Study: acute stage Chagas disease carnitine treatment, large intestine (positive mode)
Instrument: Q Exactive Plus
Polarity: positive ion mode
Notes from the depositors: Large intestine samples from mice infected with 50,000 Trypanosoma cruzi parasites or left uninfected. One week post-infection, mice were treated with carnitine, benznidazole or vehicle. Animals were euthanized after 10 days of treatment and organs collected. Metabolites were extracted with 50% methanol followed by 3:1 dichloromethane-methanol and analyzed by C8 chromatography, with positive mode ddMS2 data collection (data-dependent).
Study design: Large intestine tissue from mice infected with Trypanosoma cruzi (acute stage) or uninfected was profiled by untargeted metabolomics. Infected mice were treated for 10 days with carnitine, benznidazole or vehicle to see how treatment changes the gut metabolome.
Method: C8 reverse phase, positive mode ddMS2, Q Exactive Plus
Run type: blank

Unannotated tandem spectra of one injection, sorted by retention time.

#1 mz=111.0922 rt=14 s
Tall (20-100%)	89.0022 88.0047 87.0045 70.9424
Medium (5-20%)	97.0098 86.9931 78.9994 77.9993 71.9409 68.9828

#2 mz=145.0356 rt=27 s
Tall (20-100%)	123.9644 121.9662 62.9297
Medium (5-20%)	122.0193 105.9539 103.9558 84.9601 64.9279
Short (0-5%)	124.0148 116.9720

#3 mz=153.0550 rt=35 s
Tall (20-100%)	130.9819 113.9638 72.9377
Medium (5-20%)	131.9741 111.9685 90.9481 70.9423
Short (0-5%)	116.9662 112.9725 93.0339

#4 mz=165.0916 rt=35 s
Tall (20-100%)	84.9602
Medium (5-20%)	144.9975 130.9819 121.9663 105.9632 102.9706
Short (0-5%)	143.0020 142.9671 125.9863 112.9715

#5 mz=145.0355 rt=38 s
Tall (20-100%)	123.9644 121.9662 62.9297
Medium (5-20%)	122.0193 105.9540 103.9558 84.9602 64.9279
Short (0-5%)	131.9617 124.0149

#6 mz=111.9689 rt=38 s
Tall (20-100%)	88.0046 87.0044 72.9377
Medium (5-20%)	97.0099 90.9481 89.0024 77.9993 70.9424
Short (0-5%)	78.9995 71.9407

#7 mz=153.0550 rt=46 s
Tall (20-100%)	113.9638 72.9377
Medium (5-20%)	131.9741 130.9819 111.9685 93.0338 90.9481 70.9423
Short (0-5%)	125.0599 111.0443

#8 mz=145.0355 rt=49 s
Tall (20-100%)	123.9644 121.9663 62.9297
Medium (5-20%)	122.0193 105.9540 103.9559 84.9601 64.9279
Short (0-5%)	131.9619 124.0147

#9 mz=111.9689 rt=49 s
Tall (20-100%)	88.0047 87.0044 72.9377
Medium (5-20%)	97.0099 90.9481 89.0023 77.9993 70.9425
Short (0-5%)	78.9995 71.9408

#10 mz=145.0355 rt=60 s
Tall (20-100%)	123.9643 121.9662 62.9297
Medium (5-20%)	122.0193 105.9540 103.9558 84.9601 64.9278
Short (0-5%)	131.9619 116.9723

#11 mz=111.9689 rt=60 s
Tall (20-100%)	88.0046 72.9377
Medium (5-20%)	97.0100 90.9480 89.0024 87.0044 77.9991 70.9424
Short (0-5%)	71.9407 67.0548

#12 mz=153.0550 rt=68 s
Tall (20-100%)	113.9639 72.9377
Medium (5-20%)	131.9743 111.9685 93.0338 90.9481 70.9424
Short (0-5%)	135.9453 125.0598 111.0443
